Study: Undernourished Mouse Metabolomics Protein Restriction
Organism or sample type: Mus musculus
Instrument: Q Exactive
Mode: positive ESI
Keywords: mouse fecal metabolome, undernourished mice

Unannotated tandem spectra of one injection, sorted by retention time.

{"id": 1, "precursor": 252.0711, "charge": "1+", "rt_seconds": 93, "peakList": {"72.888": 38, "80.945": 107, "98.956": 150, "116.966": 660, "123.945": 39, "126.951": 67, "136.062": 79, "141.057": 37, "144.961": 1000, "187.008": 343, "229.055": 196}}

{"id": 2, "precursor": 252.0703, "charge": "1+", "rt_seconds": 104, "peakList": {"75.927": 46, "80.945": 100, "98.955": 79, "110.933": 47, "116.966": 474, "136.062": 68, "144.961": 1000, "150.003": 46, "165.189": 50, "169.788": 44, "187.008": 302, "229.055": 206}}

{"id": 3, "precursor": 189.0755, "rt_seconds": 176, "peakList": {"86.097": 1000, "132.103": 456, "143.119": 288, "147.065": 32, "189.075": 22}}

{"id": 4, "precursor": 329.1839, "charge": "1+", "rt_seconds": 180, "peakList": {"55.055": 61, "70.066": 218, "72.081": 891, "82.066": 56, "87.056": 119, "96.081": 47, "98.024": 88, "99.092": 49, "114.056": 23, "116.072": 545, "124.077": 60, "127.088": 316, "141.103": 351, "152.072": 29, "169.098": 220, "186.125": 1000, "214.120": 522}}

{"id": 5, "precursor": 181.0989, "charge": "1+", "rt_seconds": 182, "peakList": {"79.055": 22, "91.055": 28, "93.071": 104, "95.074": 73, "108.082": 22, "110.097": 301, "111.969": 26, "120.082": 34, "136.077": 25, "138.092": 1000, "139.088": 20, "164.072": 78, "181.099": 49}}

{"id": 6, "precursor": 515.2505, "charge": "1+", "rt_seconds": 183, "peakList": {"70.066": 1000, "72.081": 143, "74.077": 23, "127.087": 111, "141.103": 41, "155.083": 95, "186.125": 94, "205.082": 40, "210.846": 29, "214.121": 31, "224.828": 26, "302.137": 561, "302.171": 27, "409.241": 26}}

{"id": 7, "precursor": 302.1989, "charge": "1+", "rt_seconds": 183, "peakList": {"67.055": 36, "72.081": 68, "81.071": 167, "84.081": 117, "86.097": 81, "102.092": 1000, "121.020": 34, "123.118": 271, "155.971": 34, "302.198": 720}}

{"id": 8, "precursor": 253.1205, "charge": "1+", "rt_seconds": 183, "peakList": {"60.045": 655, "120.082": 1000, "166.088": 772, "207.114": 217, "208.182": 54, "235.110": 79, "253.121": 189}}

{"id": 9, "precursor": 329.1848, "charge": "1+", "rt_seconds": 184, "peakList": {"55.055": 52, "70.029": 24, "70.066": 221, "72.081": 861, "82.066": 62, "87.056": 128, "96.081": 44, "98.024": 94, "99.092": 40, "114.056": 26, "116.072": 557, "124.077": 78, "127.088": 306, "141.103": 337, "169.098": 207, "186.125": 1000, "214.120": 541}}

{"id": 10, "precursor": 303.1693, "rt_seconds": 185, "peakList": {"81.071": 113, "82.074": 89, "84.082": 132, "86.097": 655, "87.056": 160, "102.092": 1000, "103.096": 150, "110.025": 276, "123.118": 225, "127.051": 186, "143.119": 95, "172.073": 244, "189.125": 121, "223.110": 187, "240.136": 118, "269.115": 142, "285.158": 124, "286.143": 100}}

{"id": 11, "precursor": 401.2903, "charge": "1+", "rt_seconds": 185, "peakList": {"60.056": 146, "60.900": 55, "70.066": 451, "86.097": 1000, "93.887": 67, "116.071": 104, "146.958": 62, "156.114": 100, "158.094": 132, "171.024": 60, "175.121": 300, "211.872": 72, "271.176": 78, "307.344": 64, "333.904": 65, "401.290": 891}}

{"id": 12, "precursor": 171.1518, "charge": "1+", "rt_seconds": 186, "peakList": {"53.970": 28, "55.055": 318, "63.046": 33, "69.071": 51, "71.931": 56, "72.045": 978, "83.087": 267, "89.072": 988, "89.941": 130, "93.072": 63, "97.066": 65, "107.952": 86, "111.045": 56, "125.098": 56, "130.968": 213, "142.063": 44, "148.979": 287, "171.152": 1000}}

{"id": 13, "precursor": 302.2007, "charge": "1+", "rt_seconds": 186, "peakList": {"58.066": 22, "62.061": 51, "67.055": 23, "72.082": 28, "81.071": 148, "84.082": 89, "86.098": 32, "95.087": 22, "101.025": 24, "102.093": 1000, "116.072": 20, "123.119": 220, "128.109": 44, "302.200": 612}}

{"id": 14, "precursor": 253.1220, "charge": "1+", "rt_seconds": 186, "peakList": {"60.045": 655, "75.874": 23, "87.057": 32, "89.971": 25, "120.082": 1000, "131.051": 30, "144.082": 30, "166.089": 600, "168.880": 24, "207.115": 167, "209.157": 26, "235.112": 49, "243.736": 26, "253.121": 225}}

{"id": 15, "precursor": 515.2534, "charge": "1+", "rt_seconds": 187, "peakList": {"56.051": 28, "62.959": 21, "70.066": 1000, "72.082": 136, "127.088": 97, "141.104": 61, "155.083": 94, "169.099": 28, "186.126": 62, "205.084": 41, "207.888": 32, "278.152": 25, "302.139": 594, "503.204": 28, "509.259": 28}}

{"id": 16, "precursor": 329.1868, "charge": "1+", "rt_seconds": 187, "peakList": {"55.055": 36, "70.066": 176, "72.082": 719, "82.066": 55, "87.057": 120, "96.082": 24, "98.025": 74, "99.093": 40, "115.051": 21, "116.072": 506, "124.077": 55, "127.088": 289, "141.104": 307, "169.099": 203, "186.126": 1000, "214.121": 495, "295.132": 21}}

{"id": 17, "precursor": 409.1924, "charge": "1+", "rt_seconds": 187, "peakList": {"72.082": 29, "76.946": 22, "107.138": 24, "118.066": 134, "132.082": 31, "144.083": 122, "146.062": 626, "159.094": 53, "170.062": 46, "188.073": 1000, "205.100": 523, "285.146": 27, "364.736": 25}}

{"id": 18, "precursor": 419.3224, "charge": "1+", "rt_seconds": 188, "peakList": {"57.071": 502, "70.066": 47, "71.087": 1000, "72.082": 37, "85.102": 561, "86.097": 80, "127.150": 112, "149.026": 844, "200.961": 37, "287.097": 38}}

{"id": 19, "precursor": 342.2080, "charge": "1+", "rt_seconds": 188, "peakList": {"60.026": 25, "67.055": 32, "70.066": 26, "83.062": 97, "93.046": 78, "95.062": 158, "110.073": 972, "112.089": 56, "156.079": 161, "278.840": 29, "280.152": 34, "296.201": 181, "301.024": 32, "342.208": 1000}}

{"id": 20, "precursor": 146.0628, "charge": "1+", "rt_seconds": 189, "peakList": {"58.045": 42, "72.082": 255, "86.098": 348, "91.056": 146, "100.114": 135, "112.114": 58, "117.060": 48, "118.067": 1000, "118.969": 55, "123.906": 49, "132.016": 51, "146.063": 665}}

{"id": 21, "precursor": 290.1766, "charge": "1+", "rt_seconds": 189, "peakList": {"53.964": 54, "60.046": 488, "74.061": 182, "86.062": 222, "86.098": 637, "87.057": 108, "113.073": 84, "131.084": 1000, "132.104": 352, "159.079": 759, "280.037": 72}}

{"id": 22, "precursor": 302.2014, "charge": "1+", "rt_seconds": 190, "peakList": {"58.066": 38, "62.061": 53, "72.082": 93, "81.071": 186, "84.082": 106, "85.066": 29, "86.098": 196, "102.093": 1000, "123.119": 276, "185.167": 70, "213.163": 52, "244.966": 42, "255.939": 32, "302.201": 610}}

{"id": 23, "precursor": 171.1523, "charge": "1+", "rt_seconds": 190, "peakList": {"55.055": 175, "62.884": 27, "67.055": 33, "69.885": 30, "72.046": 870, "83.087": 260, "84.036": 29, "89.072": 785, "89.941": 144, "93.071": 38, "100.113": 33, "107.952": 86, "111.046": 42, "119.852": 29, "130.969": 117, "148.979": 226, "171.152": 1000}}

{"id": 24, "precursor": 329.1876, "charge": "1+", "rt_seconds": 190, "peakList": {"70.066": 228, "72.082": 887, "82.066": 75, "86.098": 46, "87.056": 99, "96.082": 52, "98.025": 51, "99.093": 68, "116.072": 523, "124.077": 92, "127.088": 279, "141.104": 224, "169.100": 213, "186.126": 1000, "214.121": 515, "232.010": 45, "249.868": 50, "271.821": 46}}

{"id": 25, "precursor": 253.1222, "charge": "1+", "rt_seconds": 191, "peakList": {"60.045": 745, "120.083": 1000, "146.099": 55, "166.089": 684, "172.816": 47, "207.116": 185, "253.122": 251}}

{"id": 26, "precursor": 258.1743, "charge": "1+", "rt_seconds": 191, "peakList": {"55.056": 28, "58.066": 973, "59.091": 26, "67.055": 48, "70.087": 26, "72.082": 52, "81.071": 188, "84.082": 86, "86.098": 47, "95.087": 39, "101.024": 38, "123.119": 248, "131.075": 70, "133.823": 39, "140.145": 37, "229.286": 34, "258.174": 1000}}

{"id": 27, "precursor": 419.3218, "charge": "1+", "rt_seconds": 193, "peakList": {"57.071": 542, "64.995": 27, "70.066": 71, "71.087": 1000, "85.102": 503, "86.098": 90, "121.031": 36, "127.150": 72, "149.025": 881, "219.136": 43, "400.889": 42}}

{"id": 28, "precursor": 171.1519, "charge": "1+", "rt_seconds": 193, "peakList": {"55.055": 225, "71.930": 56, "72.046": 960, "79.055": 74, "83.003": 37, "83.087": 313, "89.072": 810, "89.941": 145, "97.066": 38, "107.952": 56, "111.046": 63, "117.052": 35, "125.098": 43, "125.963": 37, "130.968": 165, "148.979": 280, "153.094": 48, "171.152": 1000}}

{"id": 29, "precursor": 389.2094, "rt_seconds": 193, "peakList": {"56.051": 71, "72.082": 96, "83.062": 525, "84.046": 1000, "84.082": 78, "86.098": 666, "101.073": 153, "102.057": 174, "129.068": 153, "130.052": 110, "132.104": 497, "167.084": 189, "212.107": 333, "230.116": 92, "240.101": 177, "241.085": 137, "258.113": 177, "371.199": 239}}

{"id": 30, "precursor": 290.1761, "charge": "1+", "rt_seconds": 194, "peakList": {"53.914": 52, "60.046": 528, "70.066": 131, "86.061": 105, "86.098": 547, "87.057": 157, "93.863": 56, "120.083": 112, "131.084": 1000, "132.104": 485, "137.033": 53, "159.079": 638, "203.143": 70, "219.138": 85, "227.144": 62}}

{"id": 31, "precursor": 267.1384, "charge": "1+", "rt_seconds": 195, "peakList": {"56.051": 150, "58.066": 40, "74.061": 1000, "86.097": 36, "91.055": 39, "120.083": 418, "166.089": 373, "221.132": 34, "249.128": 46, "267.138": 190}}

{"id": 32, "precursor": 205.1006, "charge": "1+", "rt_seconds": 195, "peakList": {"55.935": 22, "91.056": 22, "117.072": 29, "118.067": 332, "120.082": 24, "128.953": 37, "130.067": 22, "132.083": 79, "142.067": 32, "143.075": 53, "144.083": 158, "146.062": 872, "149.026": 82, "159.094": 96, "163.943": 50, "170.062": 88, "181.953": 40, "188.073": 1000}}

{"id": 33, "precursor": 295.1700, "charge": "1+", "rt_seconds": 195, "peakList": {"69.071": 67, "84.046": 163, "86.098": 1000, "102.056": 32, "120.083": 302, "136.078": 61, "165.056": 25, "166.088": 135, "182.084": 71, "186.095": 21, "231.116": 74, "277.121": 120, "295.169": 42}}

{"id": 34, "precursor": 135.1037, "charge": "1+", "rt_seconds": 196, "peakList": {"50.939": 26, "55.935": 63, "59.050": 103, "73.066": 1000, "89.061": 143, "91.055": 40, "107.051": 52, "107.087": 65}}

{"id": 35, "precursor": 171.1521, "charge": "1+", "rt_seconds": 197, "peakList": {"55.055": 290, "71.930": 58, "72.045": 923, "72.082": 35, "83.087": 229, "89.072": 822, "89.942": 91, "97.067": 44, "100.114": 37, "107.952": 74, "111.046": 55, "111.082": 30, "125.963": 40, "130.968": 180, "148.980": 261, "171.152": 1000}}

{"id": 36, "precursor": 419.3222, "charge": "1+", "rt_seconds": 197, "peakList": {"57.071": 569, "60.045": 87, "70.066": 96, "71.087": 1000, "72.082": 49, "84.046": 109, "85.102": 556, "86.098": 157, "102.057": 155, "127.150": 91, "132.104": 67, "149.026": 922, "173.095": 100, "173.131": 92, "201.090": 114, "201.127": 57, "219.137": 116, "288.326": 52}}

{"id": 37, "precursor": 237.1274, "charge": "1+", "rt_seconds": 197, "peakList": {"86.098": 28, "107.051": 34, "120.083": 1000, "131.051": 20, "166.089": 836, "191.121": 76, "237.126": 114}}

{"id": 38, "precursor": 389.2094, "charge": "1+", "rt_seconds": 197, "peakList": {"56.051": 126, "70.066": 68, "72.082": 113, "83.062": 504, "84.046": 1000, "86.098": 738, "101.073": 96, "102.057": 216, "129.068": 203, "132.104": 720, "167.084": 178, "195.080": 143, "197.132": 115, "212.106": 313, "240.101": 190, "241.085": 83, "258.112": 158, "371.198": 365}}

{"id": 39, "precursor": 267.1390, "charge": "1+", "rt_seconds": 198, "peakList": {"56.051": 168, "57.035": 44, "58.066": 39, "74.061": 1000, "101.017": 26, "118.073": 25, "120.083": 475, "166.089": 349, "218.140": 30, "221.132": 84, "249.127": 55, "267.138": 181}}

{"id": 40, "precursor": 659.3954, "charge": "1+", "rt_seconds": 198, "peakList": {"60.046": 96, "70.066": 306, "72.082": 250, "86.098": 607, "87.057": 102, "115.052": 125, "129.068": 71, "143.120": 84, "157.063": 106, "158.096": 145, "173.132": 65, "174.091": 126, "175.122": 119, "192.116": 65, "202.085": 151, "315.172": 109, "632.831": 59, "659.395": 1000}}

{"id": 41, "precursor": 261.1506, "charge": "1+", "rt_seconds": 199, "peakList": {"56.051": 79, "69.072": 76, "72.082": 32, "84.046": 707, "86.098": 1000, "102.057": 23, "104.055": 50, "130.053": 156, "132.105": 541, "150.062": 85, "167.085": 84, "170.121": 30, "183.117": 23, "198.117": 149, "213.091": 35, "243.140": 22, "244.123": 104, "261.150": 257}}

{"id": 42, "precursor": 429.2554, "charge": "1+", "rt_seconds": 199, "peakList": {"61.957": 25, "68.051": 26, "70.067": 391, "82.067": 103, "86.098": 68, "88.041": 55, "98.062": 44, "112.089": 72, "127.089": 77, "179.084": 90, "197.097": 161, "211.112": 74, "225.092": 89, "243.103": 53, "316.167": 49, "429.255": 1000}}

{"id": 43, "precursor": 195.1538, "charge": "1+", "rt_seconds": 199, "peakList": {"55.056": 76, "64.995": 34, "70.067": 1000, "83.087": 140, "89.062": 356, "95.051": 47, "97.067": 55, "114.002": 37, "116.970": 64, "126.094": 76, "133.089": 40, "136.050": 59, "150.131": 53, "173.039": 42, "178.126": 471, "195.154": 893}}

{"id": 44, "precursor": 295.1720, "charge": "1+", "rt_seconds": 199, "peakList": {"56.051": 26, "84.046": 247, "86.098": 1000, "102.057": 26, "120.083": 409, "136.079": 87, "165.058": 51, "166.090": 199, "182.085": 122, "231.118": 159, "277.124": 160, "295.171": 65}}

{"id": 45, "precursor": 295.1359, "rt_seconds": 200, "peakList": {"84.046": 210, "86.098": 1000, "102.057": 24, "120.083": 369, "136.079": 94, "165.058": 38, "166.090": 153, "182.085": 140, "186.095": 29, "231.117": 106, "277.124": 153}}

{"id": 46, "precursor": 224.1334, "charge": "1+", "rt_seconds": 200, "peakList": {"58.067": 147, "60.082": 93, "77.040": 21, "79.056": 265, "91.056": 182, "93.072": 659, "95.051": 55, "103.057": 20, "105.047": 34, "113.966": 19, "119.052": 76, "121.067": 256, "141.961": 20, "154.052": 18, "155.978": 58, "165.058": 383, "200.976": 57, "224.133": 1000}}

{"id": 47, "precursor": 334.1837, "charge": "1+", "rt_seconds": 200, "peakList": {"69.912": 57, "74.062": 205, "84.047": 54, "86.098": 714, "98.062": 75, "116.072": 58, "130.068": 287, "130.089": 247, "132.047": 116, "157.080": 165, "158.063": 481, "159.095": 122, "175.090": 638, "175.111": 83, "203.086": 131, "203.106": 102, "221.097": 1000, "334.182": 120}}

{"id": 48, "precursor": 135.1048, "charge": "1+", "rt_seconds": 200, "peakList": {"54.043": 26, "59.051": 87, "73.066": 1000, "79.056": 43, "89.062": 141, "107.051": 43, "107.088": 39, "122.109": 42}}

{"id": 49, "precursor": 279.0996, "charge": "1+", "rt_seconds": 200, "peakList": {"51.022": 18, "57.071": 41, "70.066": 28, "84.083": 74, "86.098": 30, "87.892": 20, "118.941": 18, "121.031": 48, "149.027": 848, "173.055": 57, "174.815": 20, "201.051": 248, "219.061": 372, "227.799": 22, "279.099": 1000}}

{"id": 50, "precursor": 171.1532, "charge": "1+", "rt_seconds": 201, "peakList": {"55.056": 210, "58.946": 30, "72.046": 938, "72.082": 35, "79.056": 59, "83.087": 250, "89.073": 903, "89.942": 116, "93.072": 41, "97.067": 39, "107.088": 45, "107.953": 52, "111.047": 89, "116.113": 29, "130.969": 130, "133.914": 31, "148.981": 197, "171.153": 1000}}

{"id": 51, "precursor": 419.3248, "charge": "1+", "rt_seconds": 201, "peakList": {"57.071": 572, "60.046": 104, "70.067": 94, "71.087": 1000, "84.046": 119, "84.083": 66, "85.103": 572, "86.098": 230, "102.057": 256, "127.151": 65, "132.105": 116, "149.027": 876, "155.086": 58, "173.096": 145, "173.132": 121, "201.091": 114, "201.128": 84, "219.139": 167}}

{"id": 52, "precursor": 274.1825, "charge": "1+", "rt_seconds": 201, "peakList": {"50.052": 47, "72.082": 279, "86.098": 762, "115.089": 1000, "132.105": 694, "143.085": 923, "153.124": 56, "157.137": 96, "173.131": 52, "180.881": 54, "196.887": 64, "203.143": 321}}

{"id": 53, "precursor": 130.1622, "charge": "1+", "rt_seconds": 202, "peakList": {"57.071": 63, "71.931": 11, "74.025": 29, "74.098": 94, "78.000": 21, "84.046": 16, "84.083": 12, "86.098": 13, "87.006": 112, "88.114": 485, "89.942": 11, "113.966": 20, "130.162": 1000}}

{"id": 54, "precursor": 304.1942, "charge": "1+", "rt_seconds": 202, "peakList": {"56.051": 109, "74.062": 836, "83.062": 66, "84.046": 125, "86.098": 446, "100.078": 294, "101.073": 202, "107.052": 78, "110.062": 122, "113.062": 111, "127.089": 61, "132.105": 233, "145.100": 826, "173.096": 1000, "203.144": 83, "226.899": 61, "233.155": 172, "286.183": 128}}

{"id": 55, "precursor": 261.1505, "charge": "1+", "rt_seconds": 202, "peakList": {"56.051": 44, "69.071": 25, "72.082": 28, "84.046": 681, "86.062": 25, "86.098": 1000, "102.057": 22, "130.053": 132, "132.105": 574, "142.053": 40, "150.061": 21, "167.085": 22, "170.120": 22, "198.117": 113, "213.091": 25, "243.140": 22, "244.122": 107, "261.150": 222}}

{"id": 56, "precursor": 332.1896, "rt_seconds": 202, "peakList": {"69.071": 133, "72.082": 212, "84.046": 578, "84.083": 263, "86.098": 1000, "93.071": 97, "102.057": 728, "121.104": 121, "127.089": 94, "132.105": 670, "139.115": 173, "155.085": 356, "173.096": 464, "183.080": 79, "187.112": 139, "201.091": 751, "203.132": 233, "259.197": 365}}

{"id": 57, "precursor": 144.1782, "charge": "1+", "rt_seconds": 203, "peakList": {"57.071": 149, "60.985": 15, "61.012": 17, "62.931": 24, "82.001": 21, "84.961": 47, "84.987": 18, "88.041": 22, "88.114": 119, "98.063": 86, "99.046": 22, "100.077": 21, "100.114": 19, "102.130": 269, "116.974": 38, "121.969": 105, "128.073": 23, "144.178": 1000}}

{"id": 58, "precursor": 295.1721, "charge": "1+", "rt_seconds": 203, "peakList": {"64.949": 21, "70.067": 34, "75.898": 21, "84.046": 151, "86.098": 1000, "91.056": 46, "119.052": 49, "120.083": 283, "136.079": 259, "144.927": 26, "165.058": 37, "166.090": 115, "182.084": 122, "231.117": 84, "277.124": 89, "295.171": 66}}

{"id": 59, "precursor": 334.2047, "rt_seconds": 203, "peakList": {"74.062": 234, "84.046": 61, "86.098": 668, "112.078": 75, "130.068": 325, "130.089": 291, "132.047": 130, "157.079": 122, "157.100": 64, "158.063": 379, "159.095": 114, "175.090": 592, "175.112": 150, "203.086": 104, "203.107": 228, "221.097": 1000, "233.154": 56, "272.164": 60}}

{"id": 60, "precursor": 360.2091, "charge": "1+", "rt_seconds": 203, "peakList": {"62.062": 59, "70.067": 56, "81.072": 162, "84.083": 135, "86.098": 121, "96.119": 29, "102.094": 1000, "123.119": 201, "128.110": 50, "360.209": 559}}
